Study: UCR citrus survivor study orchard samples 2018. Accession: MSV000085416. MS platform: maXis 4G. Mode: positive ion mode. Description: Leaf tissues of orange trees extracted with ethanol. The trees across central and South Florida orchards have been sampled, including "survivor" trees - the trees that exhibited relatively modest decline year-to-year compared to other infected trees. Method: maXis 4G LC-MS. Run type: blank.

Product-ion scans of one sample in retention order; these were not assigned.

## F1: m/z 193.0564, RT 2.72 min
strong (>30%): 161.0353 169.0492 170.0399 143.0240 155.0842
medium (5-30%): 121.0631 185.0332 105.0698 107.0733 178.0184

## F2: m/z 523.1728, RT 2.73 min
strong (>30%): 265.0839 281.0788 267.0972
medium (5-30%): 266.0883 406.1180 411.1392 259.0952 315.1027 386.1128 282.0773

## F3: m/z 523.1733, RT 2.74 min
strong (>30%): 265.0843 267.1012 281.0773
medium (5-30%): 266.0832 299.0909 411.1347 259.0923 369.0941 268.1005
weak (<5%): 285.1094

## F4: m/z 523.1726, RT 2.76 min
strong (>30%): 265.0826 267.0998
medium (5-30%): 281.0763 266.0853 405.1178 282.0829 229.0824 411.1364 306.1097 401.1212

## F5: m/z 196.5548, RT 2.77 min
strong (>30%): 170.0417 161.0350 152.0294
medium (5-30%): 143.0230 134.0194 193.0563 179.0457 173.0484 183.0803 182.0570

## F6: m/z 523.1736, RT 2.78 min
strong (>30%): 265.0831 267.0964
medium (5-30%): 281.0788 266.0907 299.0853 283.0787 229.0840 245.1242 411.1376 282.0815

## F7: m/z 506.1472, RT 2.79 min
strong (>30%): 281.0782 251.0681 259.0962
medium (5-30%): 299.0914 229.0851 269.0759 252.0730
weak (<5%): 282.0797

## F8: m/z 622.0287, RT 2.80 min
strong (>30%): 622.0234
medium (5-30%): 361.2299 506.1439 401.1170 229.0461 386.1065 163.1486 350.7589 392.1125 393.1007

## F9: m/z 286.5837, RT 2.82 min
strong (>30%): 229.0860 275.0772 266.0690 187.0383 230.0904
medium (5-30%): 99.9851 175.0407 205.0211 269.2789 122.0113

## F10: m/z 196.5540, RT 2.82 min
strong (>30%): 170.0408 161.0344 152.0297 193.0578
medium (5-30%): 134.0201 143.0247 182.0469 129.0680 153.0723 191.0555

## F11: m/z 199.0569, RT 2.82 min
strong (>30%): 185.0429 158.0330 163.0307 176.0355 145.0632 181.1249 159.0384 181.1996 143.0036 165.9907

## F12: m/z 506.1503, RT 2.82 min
strong (>30%): 281.0783 251.0670 259.0954
medium (5-30%): 299.0890 229.0858 282.0828 269.0790 260.1002
weak (<5%): 252.0709 280.1346

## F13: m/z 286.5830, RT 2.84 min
strong (>30%): 229.0856 275.0743
medium (5-30%): 266.0684 259.1009 175.0356 217.0407 274.0569 253.0204 167.1492 249.0268

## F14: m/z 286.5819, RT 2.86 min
strong (>30%): 229.0846 266.0731 275.0746
medium (5-30%): 285.0390 285.0773 284.0796 232.0514 240.9953 274.7307 213.0540

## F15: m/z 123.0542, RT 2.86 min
strong (>30%): 123.0566
medium (5-30%): 105.0553 91.0309 105.0686 94.0646 80.0414 112.9626
weak (<5%): 99.9463

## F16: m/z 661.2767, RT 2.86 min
strong (>30%): 403.1875 349.1381
medium (5-30%): 281.0780 394.1162 401.1308 417.1407 345.2441 404.1972 351.0554 319.0927

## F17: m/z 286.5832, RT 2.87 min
strong (>30%): 275.0740 266.0677 229.0855 257.0620 267.0292
medium (5-30%): 273.0659 285.0396 263.0620 196.9998 284.0847

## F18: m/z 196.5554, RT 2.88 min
strong (>30%): 170.0404 161.0362 152.0283 143.0239 182.0484
medium (5-30%): 193.0579 155.0838 179.0435 134.0193 156.0879

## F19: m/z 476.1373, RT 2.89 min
strong (>30%): 251.0677
medium (5-30%): 229.0870 269.0782 252.0716 245.1142
weak (<5%): 371.1070

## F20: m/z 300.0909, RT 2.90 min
strong (>30%): 175.0388
medium (5-30%): 231.1024 213.0542 241.1430 232.1066 176.0379 147.0414 274.9086 221.0703 187.0362

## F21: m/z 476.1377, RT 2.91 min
strong (>30%): 251.0682
medium (5-30%): 229.0862 269.0774 252.0721

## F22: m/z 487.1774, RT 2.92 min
strong (>30%): 259.0964
medium (5-30%): 260.1007 229.0846 217.0475 229.0531
weak (<5%): 243.1016 213.0512

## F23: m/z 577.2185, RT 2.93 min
strong (>30%): 349.1405
medium (5-30%): 350.1462 346.2413 345.2434 321.1473
weak (<5%): 243.1739

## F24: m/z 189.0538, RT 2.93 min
strong (>30%): 189.0565 132.0523 131.0461 147.0722 166.0042 175.0594 162.0502 113.9654 119.0407 159.0449

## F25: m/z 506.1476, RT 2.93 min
strong (>30%): 281.0784 251.0669
medium (5-30%): 259.0970 282.0818 299.0911 229.0859 269.0802 260.0978
weak (<5%): 230.0891

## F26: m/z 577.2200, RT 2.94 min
strong (>30%): 349.1408
medium (5-30%): 350.1438 346.2437 345.2384
weak (<5%): 351.1526

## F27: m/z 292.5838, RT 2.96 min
strong (>30%): 251.0681
medium (5-30%): 269.0797 252.0699
weak (<5%): 281.0731

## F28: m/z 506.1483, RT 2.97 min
strong (>30%): 281.0792 251.0686 259.0961
medium (5-30%): 299.0883 229.0846 269.0749 282.0806 252.0712 260.1018

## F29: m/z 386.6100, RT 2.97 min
strong (>30%): 349.1429 345.2405 125.0563
medium (5-30%): 365.0532 361.0643 327.1562 243.1748 346.2464 81.0322 90.9762

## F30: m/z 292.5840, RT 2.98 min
strong (>30%): 251.0692
medium (5-30%): 269.0776 252.0709
weak (<5%): 229.0859

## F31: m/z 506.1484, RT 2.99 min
strong (>30%): 281.0790 251.0679
medium (5-30%): 259.0961 299.0881 282.0817 269.0797 229.0837
weak (<5%): 260.1044

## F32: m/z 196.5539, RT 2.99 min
strong (>30%): 170.0404 161.0354 152.0288 179.0466 193.0563
medium (5-30%): 143.0262 106.0261 182.0518 191.0510 171.0387

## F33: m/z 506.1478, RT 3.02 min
strong (>30%): 281.0766 251.0679
medium (5-30%): 259.0984 299.0905 282.0818 229.0863 269.0825 252.0733 401.1099
weak (<5%): 265.0810

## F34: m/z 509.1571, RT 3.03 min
strong (>30%): 281.0789 251.0681
medium (5-30%): 282.0822 299.0882 269.0792 252.0729

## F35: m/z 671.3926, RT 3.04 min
strong (>30%): 349.1415 345.2413
medium (5-30%): 350.1429 243.1712 125.0570 81.0303 346.2414 163.1486 347.2482
weak (<5%): 429.1241

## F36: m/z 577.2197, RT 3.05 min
strong (>30%): 349.1420
medium (5-30%): 350.1430 345.2410 346.2465 125.0570
weak (<5%): 243.1725

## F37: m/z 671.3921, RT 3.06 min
strong (>30%): 349.1407 345.2387
medium (5-30%): 350.1403 346.2424 125.0559 243.1719 347.2505
weak (<5%): 81.0314 406.1384 244.1711

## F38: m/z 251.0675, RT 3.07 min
strong (>30%): 251.0694
weak (<5%): 205.9418 234.1859 95.0450 95.0835 240.0771 229.0832 175.1443 138.0625 113.9627

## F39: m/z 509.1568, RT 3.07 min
strong (>30%): 281.0793 251.0680
medium (5-30%): 282.0831 299.0891 269.0792 252.0716

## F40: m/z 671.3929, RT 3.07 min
strong (>30%): 349.1419 345.2400
medium (5-30%): 350.1442 346.2428 243.1721 125.0573 81.0313 81.0692
weak (<5%): 260.0978

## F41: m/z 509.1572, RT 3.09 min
strong (>30%): 281.0782 251.0683
medium (5-30%): 282.0821 299.0898 252.0739 269.0796

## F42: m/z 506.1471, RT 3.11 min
strong (>30%): 281.0778 251.0679
medium (5-30%): 259.0980 299.0887 269.0782 282.0809 229.0880 401.1159

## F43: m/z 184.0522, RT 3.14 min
strong (>30%): 170.0400 159.9709 161.0355 141.9559 182.0471 179.0454 169.0626
medium (5-30%): 142.0269 134.0215 152.0288

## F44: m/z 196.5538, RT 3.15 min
strong (>30%): 161.0358 170.0394 182.0522 152.0307 179.0438 193.0567
medium (5-30%): 143.0244 124.0323 183.0553 161.0944

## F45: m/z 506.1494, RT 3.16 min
strong (>30%): 281.0780 251.0686 259.0953
medium (5-30%): 299.0875 282.0818 229.0854 269.0786 260.1002 265.0828

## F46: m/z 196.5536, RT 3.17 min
strong (>30%): 161.0358 170.0408 152.0308 182.0521 179.0445 193.0561
medium (5-30%): 143.0253 134.0197 185.0582 173.0442

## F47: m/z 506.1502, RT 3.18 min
strong (>30%): 281.0780 251.0671
medium (5-30%): 259.0961 299.0889 282.0811 269.0737 265.0826 229.0841 260.0999

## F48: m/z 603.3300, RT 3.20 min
strong (>30%): 345.2389 349.1399 243.1718
medium (5-30%): 125.0572 346.2439 81.0303 281.0798 350.1418 259.0977 244.1741

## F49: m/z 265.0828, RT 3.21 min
strong (>30%): 265.0815
medium (5-30%): 218.0753 168.0412 192.0516 174.0415 209.1650 200.0598 134.0589 232.0627 177.0433

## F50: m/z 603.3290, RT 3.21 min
strong (>30%): 345.2397 349.1403 243.1732
medium (5-30%): 346.2458 350.1453 81.0304 281.0777 125.0565 244.1758 386.1083

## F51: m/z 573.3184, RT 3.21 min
strong (>30%): 349.1410 345.2396 243.1726
medium (5-30%): 125.0556 346.2446 81.0309 163.1491 244.1730 350.1382 379.0676

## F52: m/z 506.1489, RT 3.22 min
strong (>30%): 281.0781 251.0689
medium (5-30%): 299.0905 259.0968 282.0816 229.0852
weak (<5%): 269.0738

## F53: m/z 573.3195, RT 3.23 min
strong (>30%): 349.1394 345.2387 346.2444 243.1728
medium (5-30%): 125.0559 81.0301 350.1487 379.0732 327.1601 229.0880

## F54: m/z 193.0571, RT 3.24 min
strong (>30%): 161.0349 193.0561 170.0405
medium (5-30%): 184.0554 184.2122 171.0839 107.0514 160.0120 133.0460 150.9713

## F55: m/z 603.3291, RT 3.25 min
strong (>30%): 349.1403 345.2406 243.1715
medium (5-30%): 346.2439 125.0565 281.0791 81.0306 350.1474 183.0986 491.6526

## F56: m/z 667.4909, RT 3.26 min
strong (>30%): 345.2409 349.1387
medium (5-30%): 346.2425 243.1730 125.0556 401.1169 81.0290 350.1391 343.2200
weak (<5%): 417.1279

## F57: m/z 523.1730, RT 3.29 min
strong (>30%): 265.0831 281.0801
medium (5-30%): 267.1011 266.0879 299.0879 282.0800 268.1047 315.1118 498.4877 283.0893

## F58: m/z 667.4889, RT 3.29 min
strong (>30%): 345.2397 349.1432 243.1736
medium (5-30%): 163.1514 81.0301 346.2504 417.1172 350.1419 259.0962 125.0573

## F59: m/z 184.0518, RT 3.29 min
strong (>30%): 170.0396 161.0373 113.9642 97.9685 152.0310 159.9711
medium (5-30%): 155.0834 178.0523 123.0813 143.9935

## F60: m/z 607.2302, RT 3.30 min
strong (>30%): 349.1405
medium (5-30%): 350.1456 346.2411 345.2418 281.0731 386.1073
weak (<5%): 491.1378 243.1716

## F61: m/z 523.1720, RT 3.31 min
strong (>30%): 265.0836 281.0768 267.0987
medium (5-30%): 266.0851 259.0941 315.0978 265.0280 387.1071 299.0942 395.1168

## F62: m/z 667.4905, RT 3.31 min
strong (>30%): 345.2402 349.1433 243.1700
medium (5-30%): 125.0573 81.0323 346.2485 107.0849 259.1016 402.1169 450.1523

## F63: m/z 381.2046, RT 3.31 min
strong (>30%): 313.1419 371.1090
medium (5-30%): 229.0863 257.0740 271.0959 266.0672 362.0956 379.0761 275.0744 314.1473

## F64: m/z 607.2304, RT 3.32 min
strong (>30%): 349.1403
medium (5-30%): 350.1452 346.2443 345.2409 386.1090 281.0776

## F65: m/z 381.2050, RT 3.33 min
strong (>30%): 313.1433
medium (5-30%): 371.1076 257.0812 229.0835 314.1420 266.0702 271.0992 275.0743 251.0623 259.0902

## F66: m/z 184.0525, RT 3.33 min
strong (>30%): 161.0343 159.9681 170.0418 141.9561 152.0293 182.0542
medium (5-30%): 134.0193 143.0251 97.9665 157.0618

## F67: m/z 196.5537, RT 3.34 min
strong (>30%): 161.0369 170.0403
medium (5-30%): 179.0451 182.0528 152.0295 193.0613 134.0198 143.0256 185.0463 173.0453

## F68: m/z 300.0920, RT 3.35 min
strong (>30%): 175.0390 231.1065
medium (5-30%): 232.0952 176.0428 269.1411 120.0590 205.0624 156.1796 187.0381 159.0479

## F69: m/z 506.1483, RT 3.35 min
strong (>30%): 281.0786 251.0668 259.0979
medium (5-30%): 299.0872 229.0877 260.0987 269.0761 282.0788 265.0825
weak (<5%): 245.1214

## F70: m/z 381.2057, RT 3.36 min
strong (>30%): 313.1449
medium (5-30%): 257.0864 371.1002 229.0529 251.0663 248.0608 314.1385 361.0499 215.0390 275.0765

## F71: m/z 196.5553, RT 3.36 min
strong (>30%): 170.0428 161.0356 143.0254 152.0294 182.0504
medium (5-30%): 134.0194 179.0440 193.0556 173.0510 155.0844

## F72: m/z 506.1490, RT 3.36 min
strong (>30%): 281.0779 251.0680
medium (5-30%): 259.0963 299.0898 282.0823 229.0854 269.0790
weak (<5%): 401.1227

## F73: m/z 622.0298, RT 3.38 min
strong (>30%): 622.0273 506.1464 281.0768 491.6507 229.0826
medium (5-30%): 259.0938 410.1224 540.0003 295.1548 229.9284

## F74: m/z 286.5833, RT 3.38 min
strong (>30%): 229.0874 275.0740 266.0728 183.0827 213.0549 90.9737
medium (5-30%): 175.0390 257.0635 212.0096 234.0833

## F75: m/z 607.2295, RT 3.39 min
strong (>30%): 349.1412
medium (5-30%): 350.1451 345.2411 346.2461 386.1095 243.1707 281.0785
weak (<5%): 81.0306 125.0574

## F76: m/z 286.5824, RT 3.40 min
strong (>30%): 275.0739 229.0857 266.0692
medium (5-30%): 285.0352 257.0667 187.0730 160.0454 274.0651 213.0511 260.1381

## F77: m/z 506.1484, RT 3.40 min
strong (>30%): 281.0789 251.0669
medium (5-30%): 259.0953 299.0883 282.0825 229.0848 260.0977 269.0780 252.0730
weak (<5%): 280.1285

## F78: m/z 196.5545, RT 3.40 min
strong (>30%): 170.0407 161.0356 182.0505 152.0314 143.0248 193.0561
medium (5-30%): 179.0440 173.0484 185.0493 115.0506

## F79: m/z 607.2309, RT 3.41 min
strong (>30%): 349.1410
medium (5-30%): 350.1440 346.2427 281.0757 386.1076 345.2355 243.1723 244.1750
weak (<5%): 491.1416 351.1493

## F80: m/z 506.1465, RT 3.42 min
strong (>30%): 281.0787 251.0684 259.0957
medium (5-30%): 299.0901 229.0874 282.0807 265.0833 269.0779 401.1120
weak (<5%): 260.0994

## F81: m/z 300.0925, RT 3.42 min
strong (>30%): 231.1008 175.0425
medium (5-30%): 281.0777 229.0864 284.0900 266.0774 107.0848 119.0499 227.0687 277.0451

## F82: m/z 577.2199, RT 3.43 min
strong (>30%): 349.1420
medium (5-30%): 350.1437 345.2417 346.2419
weak (<5%): 125.0555

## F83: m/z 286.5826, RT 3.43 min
strong (>30%): 229.0872 275.0786
medium (5-30%): 230.0900 232.0332 266.0692 257.2383 161.0634 159.0455 245.0612 129.0688

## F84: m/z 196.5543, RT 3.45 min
strong (>30%): 170.0413 152.0292 161.0347 193.0552
medium (5-30%): 143.0242 184.0506 182.0503 134.0219 173.0474 169.0609

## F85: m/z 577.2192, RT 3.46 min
strong (>30%): 349.1404
medium (5-30%): 350.1452 346.2442 345.2388 321.1462 125.0571
weak (<5%): 244.1716 81.0298

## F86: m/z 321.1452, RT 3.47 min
strong (>30%): 281.0784
medium (5-30%): 299.0870 282.0828 259.0997 281.0392 290.0767
weak (<5%): 243.0679 272.0545

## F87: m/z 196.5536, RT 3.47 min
strong (>30%): 161.0350 152.0302 170.0414 193.0566 179.0466
medium (5-30%): 143.0231 182.0528 173.0424 191.0567 157.0655

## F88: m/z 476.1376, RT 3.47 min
strong (>30%): 251.0671
medium (5-30%): 229.0855 269.0786 371.1006 252.0688
weak (<5%): 230.0890 275.0726

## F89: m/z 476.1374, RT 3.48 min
strong (>30%): 251.0682
medium (5-30%): 229.0853 269.0789 252.0700 245.1168 230.0891
weak (<5%): 371.1052

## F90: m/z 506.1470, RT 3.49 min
strong (>30%): 281.0789 251.0686
medium (5-30%): 259.0980 299.0851 282.0817 269.0784 229.0858 229.0492 265.0848 252.0695

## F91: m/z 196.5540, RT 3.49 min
strong (>30%): 170.0398 161.0362 134.0186 152.0308 182.0515
medium (5-30%): 143.0247 179.0448 193.0583 185.0593 164.0358

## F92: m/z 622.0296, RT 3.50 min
strong (>30%): 622.0295
medium (5-30%): 401.1043 540.0024 259.0947 506.1478 300.0912 281.0783 386.1139 175.0284 281.0152

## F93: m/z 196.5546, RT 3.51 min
strong (>30%): 170.0405 161.0370 143.0267 179.0448 152.0302
medium (5-30%): 193.0551 129.0293 156.8723 185.0573 128.0226

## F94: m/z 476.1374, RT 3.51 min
strong (>30%): 251.0681
medium (5-30%): 229.0855 269.0794 252.0714 371.1037
weak (<5%): 245.1159 266.0678

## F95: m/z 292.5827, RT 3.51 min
strong (>30%): 251.0678
medium (5-30%): 269.0787 252.0733

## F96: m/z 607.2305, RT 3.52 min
strong (>30%): 349.1420
medium (5-30%): 350.1443 346.2422 345.2384 281.0800 386.1071 491.1466 243.1736

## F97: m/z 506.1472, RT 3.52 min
strong (>30%): 281.0791 251.0687 259.0970
medium (5-30%): 229.0864 299.0867 269.0775 282.0854 265.0841 260.1001 252.0774

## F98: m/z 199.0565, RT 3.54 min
strong (>30%): 176.0482 197.0597 131.9940 123.0769 185.0479 138.1255 137.0938 195.0496 154.0921 175.0175

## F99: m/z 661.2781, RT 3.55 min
strong (>30%): 403.1923 337.1116 404.1942 323.1216
medium (5-30%): 335.1317 331.1350 349.1462 435.2191 285.0420 435.0689

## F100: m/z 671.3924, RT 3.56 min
strong (>30%): 349.1405 345.2404
medium (5-30%): 346.2448 350.1429 125.0568 243.1689 81.0310
weak (<5%): 429.1231 347.2533 163.1472
